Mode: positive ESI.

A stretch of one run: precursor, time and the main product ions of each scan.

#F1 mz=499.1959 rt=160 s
mz,intensity
120.0904,62
145.0609,73
208.1004,93
215.0925,62
223.0589,80
233.0372,62
238.0644,71
261.1215,60
267.0833,58
327.0383,76
342.1469,93
343.1104,62
365.1360,58
395.1387,71
415.1302,67
417.1309,69
431.1413,60
445.0220,93
496.2145,116
496.6794,65
497.1765,85
499.1972,999

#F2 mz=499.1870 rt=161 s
mz,intensity
93.0760,250
107.0481,260
150.0468,270
155.0752,240
181.0469,999
183.0589,240
185.0676,320
211.0763,320
215.0682,230
221.0804,270
229.0792,300
235.0410,220
237.1560,440
241.1400,220
273.0340,210
359.0273,270
380.6739,390
408.2019,240
421.2264,280
439.1849,250
478.9914,380
496.2629,240

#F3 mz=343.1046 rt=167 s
mz,intensity
97.0252,70
137.0568,90
142.0308,90
155.0039,56
180.8904,61
181.0495,999
182.0519,138
192.1475,59
197.1212,61
212.0943,63
230.1313,59
232.0279,61
255.1513,74
274.9339,72
279.0542,63
295.1352,99
296.0816,70
308.3430,86
325.0950,158
341.1526,86
341.2594,97
343.1035,147

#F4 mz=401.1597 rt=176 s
mz,intensity
159.0825,196
167.0701,704
181.0930,161
205.0830,148
217.0868,673
247.1028,240
263.1068,271
272.1528,148
279.1035,182
300.1007,161
308.0988,244
310.0860,357
315.0633,185
315.0834,203
330.1116,312
331.1133,206
351.1196,288
371.1433,278
383.1452,611
399.2191,158
399.3104,213
401.1635,999

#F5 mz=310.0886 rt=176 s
mz,intensity
97.0284,281
99.0371,192
143.0081,215
153.0886,192
154.9993,266
155.0713,200
155.1076,215
165.0479,215
170.9971,244
181.0324,296
181.0533,370
203.0747,192
205.0865,289
208.0643,229
217.0857,215
219.0809,200
223.0277,222
227.0563,281
235.0176,200
264.1512,192
308.1581,629
310.0891,999

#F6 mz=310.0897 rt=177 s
mz,intensity
85.0270,571
95.0476,337
96.0885,363
97.0321,363
128.9845,428
143.0038,298
163.0379,402
169.0177,298
173.0332,350
181.0516,298
189.0095,350
189.0583,298
189.0905,337
201.0070,532
209.0478,376
217.0827,337
235.0658,441
242.0083,350
246.0318,298
258.0259,298
260.0619,350
308.1542,999

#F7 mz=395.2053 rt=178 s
mz,intensity
121.1008,44
167.0714,244
169.0785,57
188.9988,32
190.9603,35
197.1185,32
209.0394,37
211.0920,35
228.0815,29
228.1074,35
268.1397,34
272.1112,54
279.1231,35
291.1525,31
293.1928,34
310.1576,31
368.1234,44
370.6776,50
392.0267,38
392.2204,50
393.1923,34
395.2069,999

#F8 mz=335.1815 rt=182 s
mz,intensity
131.0534,79
157.0156,85
167.0740,61
196.0616,72
201.0589,90
203.1245,79
232.0292,54
236.0544,77
241.0417,54
252.9998,44
254.0965,54
257.0540,87
261.0426,59
277.1397,64
296.0266,64
302.0680,44
313.1551,69
317.0778,56
333.1667,97
335.1860,999

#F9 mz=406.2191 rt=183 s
mz,intensity
86.0992,77
124.0849,103
143.1037,82
144.0798,109
173.0573,88
177.1200,74
188.1034,103
254.1399,88
274.0469,118
279.1400,82
334.1068,109
337.1063,80
344.1157,94
349.1984,77
355.1943,77
358.0799,97
360.1082,82
361.0906,97
374.0927,77
387.0148,100
403.7102,82
406.2160,999

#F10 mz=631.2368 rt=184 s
mz,intensity
167.0680,77
179.0508,109
181.0525,214
190.0602,96
209.0797,137
213.0083,99
226.1178,89
251.1224,77
260.0421,83
265.1482,102
287.1487,115
298.1307,99
305.1414,105
332.1385,99
343.1463,73
373.0885,112
399.9848,77
440.0396,99
507.0505,77
553.0596,105
629.3783,144
631.2302,999

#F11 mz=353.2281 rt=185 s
mz,intensity
138.0623,30
149.0556,29
161.0561,29
164.9938,34
167.0907,44
209.0484,30
252.1340,36
257.0748,30
265.1174,30
267.1552,30
295.1435,45
305.3420,31
307.1880,41
322.9005,36
333.1831,34
335.2137,39
337.0820,33
339.0039,78
343.0829,41
351.1796,212
351.2153,338
353.2305,999

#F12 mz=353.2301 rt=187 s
mz,intensity
109.0620,73
127.0320,57
128.0622,52
164.9751,50
169.1035,73
176.0713,78
178.1226,45
194.0553,71
203.1406,52
214.1293,47
217.0473,71
219.0219,52
237.1077,268
245.9502,54
273.0641,45
275.1279,50
276.1580,45
317.1685,50
321.0254,64
351.1739,182
351.2123,393
353.2293,999

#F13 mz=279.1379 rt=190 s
mz,intensity
98.9742,75
116.9867,82
143.0310,78
158.9976,189
177.0067,96
177.0591,324
181.0690,114
186.0626,356
191.0423,82
195.0660,139
205.1036,96
211.0771,87
213.0708,98
223.0771,121
228.0716,160
233.0990,94
237.0817,148
251.1048,103
261.1302,100
266.1203,100
267.0891,999
279.1407,709

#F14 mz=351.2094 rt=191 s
mz,intensity
95.0834,40
97.0626,35
123.0831,52
181.0714,52
182.0876,35
210.0868,52
218.0917,36
225.0024,36
240.1314,35
247.9310,36
250.0819,55
267.9790,36
295.1567,35
296.1098,40
304.1127,37
323.0795,35
334.2033,33
348.9936,40
349.1552,49
349.1948,88
349.2325,39
351.2122,999

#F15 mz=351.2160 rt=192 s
mz,intensity
121.0998,20
158.0264,20
177.0764,22
201.0126,27
220.1022,23
231.0342,20
257.9745,27
272.0930,26
275.0804,19
281.1113,19
294.0614,31
297.0693,22
329.9953,30
331.1404,27
331.1852,20
331.8800,25
332.1181,39
333.2033,35
341.1085,27
349.1599,33
349.1994,123
351.2123,999

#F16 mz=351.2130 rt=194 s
mz,intensity
95.0867,35
123.0798,43
135.0788,33
163.1077,35
165.0759,38
176.0356,35
184.0048,33
207.1320,42
227.0568,37
231.0579,38
235.0916,132
267.0622,38
272.0688,35
293.1313,61
293.1708,60
306.0830,47
337.6693,43
347.2544,37
349.1448,53
349.1621,53
349.1993,121
351.2117,999

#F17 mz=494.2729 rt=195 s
mz,intensity
154.0511,70
166.0931,75
180.0851,75
181.0493,78
213.0109,72
213.9660,72
240.0715,83
274.9314,109
306.9948,75
308.1056,72
347.1375,83
369.0797,72
373.8835,75
382.0221,78
402.0174,72
425.0289,72
453.4529,116
483.2906,91
484.2762,72
491.2600,290
492.2644,137
494.2685,999

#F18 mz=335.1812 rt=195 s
mz,intensity
114.9665,56
120.0456,72
143.0840,48
170.1336,54
175.0689,42
191.0532,76
193.1049,62
194.0836,66
207.0685,58
211.0598,66
214.0780,54
219.1000,42
223.0962,46
239.9351,42
259.0453,56
265.0238,48
275.1621,44
281.1620,44
319.0478,46
319.1203,66
333.2061,44
335.1820,999

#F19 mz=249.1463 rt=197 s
mz,intensity
115.0419,61
145.0251,93
167.0520,96
186.0847,115
191.1428,115
196.1085,80
201.0394,74
203.0997,54
209.9828,54
212.0817,61
249.1466,999

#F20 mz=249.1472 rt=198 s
mz,intensity
105.0326,81
133.0681,39
136.0789,51
158.0271,103
183.0232,78
191.1186,76
201.0506,61
201.0936,68
202.9844,46
207.0828,90
213.1247,66
224.0690,68
225.0184,76
226.9245,46
232.1397,42
240.0894,83
249.1450,999

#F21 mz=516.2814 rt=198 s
mz,intensity
83.0858,84
87.1004,73
175.1535,168
191.9947,92
210.0666,76
211.1670,155
212.1715,76
213.0437,73
238.0429,90
267.0905,81
308.7887,90
309.1699,87
358.0773,71
402.0803,71
469.2998,90
491.2636,79
496.2335,95
505.3058,103
513.1187,103
513.1978,76
513.2416,100
516.2872,999

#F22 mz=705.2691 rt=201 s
mz,intensity
123.0433,150
137.0598,150
155.0559,85
181.0494,999
182.0542,144
219.0947,147
313.0903,85
319.0981,98
325.0381,111
343.0559,95
343.0980,121
362.9742,85
382.4655,88
407.2043,114
428.0688,98
449.5432,95
545.0942,91
563.1541,95
622.0250,111
644.0238,372
660.2294,91
701.2343,98

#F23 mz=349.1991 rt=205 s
mz,intensity
136.0752,37
158.9967,30
172.0284,42
172.1198,30
191.1012,38
207.0782,34
216.0920,37
222.9981,33
223.1158,31
244.1098,31
249.0255,31
269.0917,36
270.1259,36
276.1441,55
289.1752,36
293.1678,30
298.1023,46
301.1843,43
307.1929,52
324.9924,34
347.1817,43
349.1979,999

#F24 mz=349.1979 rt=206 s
mz,intensity
85.0274,32
101.0614,49
127.0761,35
153.0857,33
155.9779,43
202.0553,32
220.9926,44
221.1159,49
235.1504,37
268.1015,57
277.9081,39
294.1218,32
302.1122,32
313.0240,33
313.1078,71
314.0776,40
324.9805,35
329.0107,41
338.1644,45
341.1223,37
347.1802,95
349.1975,999

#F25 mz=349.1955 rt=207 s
mz,intensity
89.0597,652
109.0302,489
137.0604,530
146.0463,489
157.0835,550
167.0672,591
175.0937,448
179.0758,408
185.1001,530
195.0661,591
204.0405,469
234.1123,632
248.0069,510
263.1281,550
267.1609,469
275.0941,428
282.0802,591
294.1083,428
319.1569,652
331.1776,999
347.1546,612
347.1795,815

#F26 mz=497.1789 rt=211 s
mz,intensity
137.0966,126
157.1269,96
166.9788,90
176.1431,93
179.0288,81
181.0543,120
233.1118,144
252.0920,75
267.0454,117
269.0598,93
272.0667,81
283.9928,87
297.1437,75
337.1232,102
365.0920,96
371.6878,84
383.6650,84
397.2301,90
417.1898,102
469.1770,81
495.2979,293
497.1826,999

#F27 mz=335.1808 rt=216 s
mz,intensity
89.0590,85
112.9744,94
127.0905,69
154.9419,121
206.0351,69
209.1288,72
215.0889,66
217.1518,75
222.0283,91
233.1182,72
261.1537,81
266.0702,78
269.1467,136
281.0821,63
281.9429,78
293.0185,78
293.0533,87
296.9962,78
298.0857,100
303.0114,66
333.1628,87
335.1850,999

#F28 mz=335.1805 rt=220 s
mz,intensity
133.0299,25
137.0767,31
144.0517,24
158.0768,25
160.9793,25
173.0335,27
217.1548,27
223.1029,27
239.0596,22
241.1086,44
258.1210,44
263.1013,38
263.9200,28
270.0359,25
275.1723,31
291.1216,25
305.2020,24
314.1266,29
326.1688,31
333.1612,95
333.1926,59
335.1829,999

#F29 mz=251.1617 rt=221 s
mz,intensity
125.0887,87
133.1013,100
147.0851,113
165.0853,91
178.0578,116
185.0489,87
199.1015,91
202.0562,91
205.1276,78
208.9438,81
215.0390,91
219.8744,74
228.0122,84
229.9918,68
230.0804,81
233.1537,97
235.1735,84
237.0099,103
248.0895,91
249.1479,61
251.1629,999

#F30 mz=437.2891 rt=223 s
mz,intensity
83.0485,81
131.0837,78
152.0819,75
219.0236,176
230.1320,75
236.0876,75
271.9706,94
273.2928,91
275.9298,81
316.1050,140
327.6754,88
341.1035,130
358.1140,85
362.1861,114
363.1096,107
377.2319,85
377.3415,88
397.1653,111
409.1173,91
435.2370,364
435.2669,518
437.2857,999

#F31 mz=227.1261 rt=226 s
mz,intensity
83.0840,100
90.9456,100
99.0801,152
107.0846,80
123.1187,111
125.0409,104
137.0611,86
149.1328,76
153.0547,80
161.0540,76
175.0606,83
180.1030,90
181.0793,100
182.0892,107
184.0762,93
191.1468,80
193.0952,111
201.0693,114
202.9811,90
209.1567,90
217.0741,90
227.1290,999

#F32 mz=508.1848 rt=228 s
mz,intensity
101.0231,394
201.0081,394
203.1460,469
209.0722,409
239.1075,379
240.0748,409
249.1441,545
263.0913,666
288.1407,484
309.1443,999
349.1525,500
350.3143,530
369.6677,409
379.9876,394
402.1461,439
406.2133,379
417.9328,439
439.0208,439
481.1839,515
496.1736,515
499.2440,424
505.2778,620

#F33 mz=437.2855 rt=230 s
mz,intensity
107.0854,95
123.0375,95
123.0852,134
159.0740,122
179.1024,103
187.0560,126
189.1269,91
209.0884,91
215.0680,134
231.0900,126
239.1130,95
243.0072,91
265.0779,99
265.1415,91
284.1317,107
288.0178,118
295.1450,111
342.1884,118
369.0896,138
435.1958,115
435.2407,549
435.2736,999

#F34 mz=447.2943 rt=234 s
mz,intensity
125.0961,30
160.0588,37
181.0394,29
197.1922,30
203.1097,36
211.0467,30
220.0579,41
228.7685,34
277.1320,29
281.0776,30
282.0873,36
290.9397,32
315.1591,35
323.0358,29
323.0711,34
335.1765,39
348.0278,26
356.6769,34
422.9847,29
427.0948,29
433.2411,47
447.2940,999

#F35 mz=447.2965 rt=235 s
mz,intensity
191.0362,53
195.0778,42
229.0759,44
240.0569,50
259.1274,47
268.0857,42
271.0215,47
275.1331,56
289.1535,45
299.1151,59
307.1653,50
326.0762,48
333.1633,45
343.1429,47
349.2027,58
367.7068,47
369.1670,51
371.1983,76
379.2374,45
445.2518,45
445.2762,73
447.2925,999

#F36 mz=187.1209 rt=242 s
mz,intensity
80.0202,77
82.0775,80
84.9672,80
128.0947,72
130.0460,77
163.0022,77
163.1148,82
165.0713,93
187.1220,999

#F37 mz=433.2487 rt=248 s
mz,intensity
79.0573,91
97.1037,127
125.0938,86
169.1043,74
171.1047,259
189.1133,256
226.0982,107
227.1309,456
228.1336,124
235.0997,89
245.1393,999
246.1458,183
255.0356,84
269.0694,74
286.0987,79
307.2191,91
377.2600,84
382.1802,76
397.2458,86
415.2281,309
416.2185,96
431.2374,76

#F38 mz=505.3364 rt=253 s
mz,intensity
123.0423,29
128.1152,36
164.1118,42
184.0704,30
188.0801,35
197.1195,29
227.1333,30
244.1011,35
246.1390,35
283.0802,34
318.9662,39
331.0774,34
336.0794,41
368.1068,32
414.7103,33
426.0196,34
463.3180,39
470.2832,41
489.3427,33
503.2586,33
503.2891,72
505.3349,999

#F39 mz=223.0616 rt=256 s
mz,intensity
82.9557,377
83.0483,511
91.0591,999
100.9911,577
105.0736,844
111.0793,511
158.0839,799
171.1163,377
182.9629,533
186.0516,755
189.0149,355
198.9545,377
202.1055,466
203.0297,666
205.1555,422
207.0255,577
209.0076,377
210.0094,422
213.1207,688

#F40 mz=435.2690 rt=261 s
mz,intensity
137.0955,50
155.1054,73
175.1121,52
180.8903,66
204.1083,59
219.1105,75
223.1323,71
227.1247,55
232.1419,52
233.0488,57
247.1098,55
260.9611,55
273.1567,61
283.2295,61
305.8844,57
322.0500,57
331.1021,52
333.2135,59
363.1724,71
433.2137,73
433.2610,341
435.2710,999

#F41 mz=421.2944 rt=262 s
mz,intensity
81.0703,97
175.1154,121
176.9859,77
199.0067,88
215.0435,85
221.1018,74
239.1629,97
246.1856,82
251.1163,80
254.0787,74
285.1400,109
325.0563,85
349.1962,74
356.1982,74
389.6643,85
400.9158,103
403.2876,112
404.2388,118
419.2091,85
419.2419,236
419.2776,436
421.2897,999

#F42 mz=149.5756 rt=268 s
mz,intensity
93.0334,696
111.1160,999
131.0052,666

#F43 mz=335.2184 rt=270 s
mz,intensity
121.1053,69
173.0152,57
177.1326,67
179.1071,52
185.0512,48
190.0565,74
206.1026,60
215.0567,57
218.8840,69
231.0577,50
233.0812,67
239.0870,62
256.1499,74
275.7091,86
277.1507,88
282.0392,52
292.0980,81
314.0177,86
317.2001,62
333.1673,93
333.2021,114
335.2219,999

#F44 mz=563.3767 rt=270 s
mz,intensity
135.1230,92
153.0882,102
195.0226,129
202.0133,85
209.0535,85
263.1628,88
299.9778,88
319.1758,88
349.1676,95
359.2203,109
362.1752,105
387.7328,102
406.0128,136
447.2676,88
448.2615,88
453.2032,88
476.0433,119
484.6604,92
505.2706,112
560.3271,136
561.3380,527
563.3812,999

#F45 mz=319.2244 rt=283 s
mz,intensity
84.9605,85
123.0466,108
151.0947,85
155.9565,211
176.9412,139
189.0905,125
197.1222,108
203.1214,130
247.0511,103
253.0259,103
256.2544,81
259.1271,81
263.1951,117
273.1872,85
274.2163,130
276.1204,99
282.9561,108
300.2073,99
309.6653,112
317.1681,148
317.2045,179
319.2285,999

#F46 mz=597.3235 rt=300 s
mz,intensity
94.9818,61
99.0812,59
117.0940,59
183.1072,75
189.1042,72
227.1212,61
274.0233,70
406.0506,66
407.4884,97
409.2213,106
410.2207,79
437.1933,106
438.1980,84
464.2121,77
469.1636,59
470.1421,57
477.7348,77
519.0677,84
594.3531,111
595.3521,208
595.8200,68
597.3290,999

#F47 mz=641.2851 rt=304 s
mz,intensity
131.0833,96
167.0787,116
227.1316,185
245.0671,106
263.0762,129
306.1294,96
323.0857,96
371.1156,112
405.4734,89
412.6511,93
430.1696,112
440.2292,86
443.0515,89
453.1689,192
453.2515,83
454.1591,83
458.2881,83
474.9835,89
614.6536,83
638.3522,86
639.3392,103
641.2816,999

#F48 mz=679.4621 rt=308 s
mz,intensity
115.9623,30
160.0744,28
209.1389,37
229.1335,39
239.1070,28
240.1388,26
243.0554,28
285.0319,28
311.0968,26
319.1930,26
323.1443,42
335.2192,32
365.2042,31
371.1668,26
402.9088,28
435.6999,33
490.2869,30
554.0847,30
578.5478,27
618.5148,32
677.3824,35
679.4597,999

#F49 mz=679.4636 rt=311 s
mz,intensity
161.0887,59
204.0892,48
215.0615,67
233.2236,48
301.2111,59
310.8813,57
331.1912,67
357.9670,50
363.2185,54
385.1183,48
415.1407,69
429.1274,48
459.1424,57
463.0539,48
477.0214,48
497.0087,50
510.1850,57
558.2650,54
558.8850,77
637.0546,75
644.4155,52
679.4606,999

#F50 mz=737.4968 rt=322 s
mz,intensity
157.1038,93
179.9655,107
278.0531,77
331.0485,83
404.9510,90
487.1996,113
582.4417,83
602.2250,137
606.2965,100
607.4037,87
646.3161,80
665.3715,83
671.7500,93
682.3743,97
683.4299,90
694.6605,93
695.6396,97
698.0618,83
703.1326,77
715.2999,80
717.3934,77
737.5022,999

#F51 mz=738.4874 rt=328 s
mz,intensity
149.0962,461
227.0589,999
245.0193,519
254.1480,577
270.1359,461
277.1848,807
297.0593,577
318.9341,442
341.0995,749
343.2478,519
345.1694,519
361.0730,711
396.1466,557
451.2766,634
496.8814,480
542.9930,577
546.2032,596
597.3319,538
627.7205,596
690.2017,519
693.0925,480
735.4443,442

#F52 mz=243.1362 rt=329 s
mz,intensity
83.0898,76
135.0819,87
143.1080,54
158.0162,54
158.9294,65
199.1420,54
203.0251,54
219.9935,65
225.1193,95
234.0986,51
243.1360,999

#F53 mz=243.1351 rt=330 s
mz,intensity
127.0747,55
149.1309,52
155.1544,63
207.1420,77
211.0101,88
213.0076,63
231.0975,80
243.1374,999

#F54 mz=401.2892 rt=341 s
mz,intensity
113.0972,34
114.9551,41
133.0771,49
151.0751,42
151.0950,42
178.0121,52
252.9304,37
269.9601,46
287.0262,37
293.1037,44
301.0063,41
304.0922,49
319.2837,130
327.1833,64
330.9536,39
331.1356,51
358.9984,51
366.9981,35
367.1154,42
399.2519,54
399.3204,44
401.2857,999

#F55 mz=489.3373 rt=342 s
mz,intensity
93.0724,60
149.0613,36
159.1202,46
240.9862,59
258.9986,74
277.0037,78
345.2203,45
383.1551,118
401.1698,101
419.1790,629
420.1813,120
421.1768,47
437.1898,323
442.1910,350
443.1920,82
446.1723,40
455.3345,39
460.2077,89
462.2063,50
468.6972,42
487.2365,115
489.3409,999

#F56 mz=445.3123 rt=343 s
mz,intensity
89.0597,23
135.1198,26
181.0427,22
249.0157,21
249.1130,26
277.0171,26
305.9909,22
345.2343,24
363.3054,53
374.1674,25
379.9781,25
383.1558,41
399.1884,26
401.1660,68
402.0693,24
419.1730,233
420.1829,45
424.1819,34
437.1885,138
442.1942,157
443.2014,49
445.3127,999

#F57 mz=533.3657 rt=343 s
mz,intensity
124.0855,31
125.0625,42
193.0527,35
193.0803,30
267.1500,30
289.2106,26
359.1903,28
372.1606,32
372.3265,41
415.2865,28
423.2142,27
437.0563,28
446.5335,64
451.3723,46
471.3327,28
479.2517,37
482.1095,31
515.3651,41
531.2609,112
531.3273,73
531.3682,164
533.3691,999

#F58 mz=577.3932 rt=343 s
mz,intensity
126.0726,36
165.0964,39
178.1363,33
239.0875,49
275.1586,31
346.1238,30
415.2811,39
417.1819,31
427.2577,34
450.6548,47
458.0303,36
463.1073,40
466.3000,34
477.3223,30
491.7141,30
519.1375,34
537.2999,36
543.3503,37
566.8019,49
575.2800,101
575.3532,30
577.3931,999

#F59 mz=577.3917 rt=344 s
mz,intensity
261.1830,30
275.1251,34
292.1612,37
371.1643,36
403.1577,39
406.2705,51
425.2548,30
437.2320,46
452.6939,36
459.1894,40
461.3217,40
471.6721,42
472.2099,33
493.1937,45
494.9134,33
551.1344,56
557.3251,39
574.4721,39
575.0032,31
575.2476,46
575.2830,195
577.3900,999

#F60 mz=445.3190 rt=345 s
mz,intensity
177.1111,52
195.1243,52
258.9946,36
259.1316,32
277.0079,51
278.0080,34
330.1719,43
332.0703,28
363.3089,54
400.0788,30
401.1671,144
401.6614,30
405.1806,35
416.0915,37
419.1750,254
423.0376,38
424.1719,54
437.1867,153
438.1914,33
442.1727,30
443.2107,30
445.3148,999
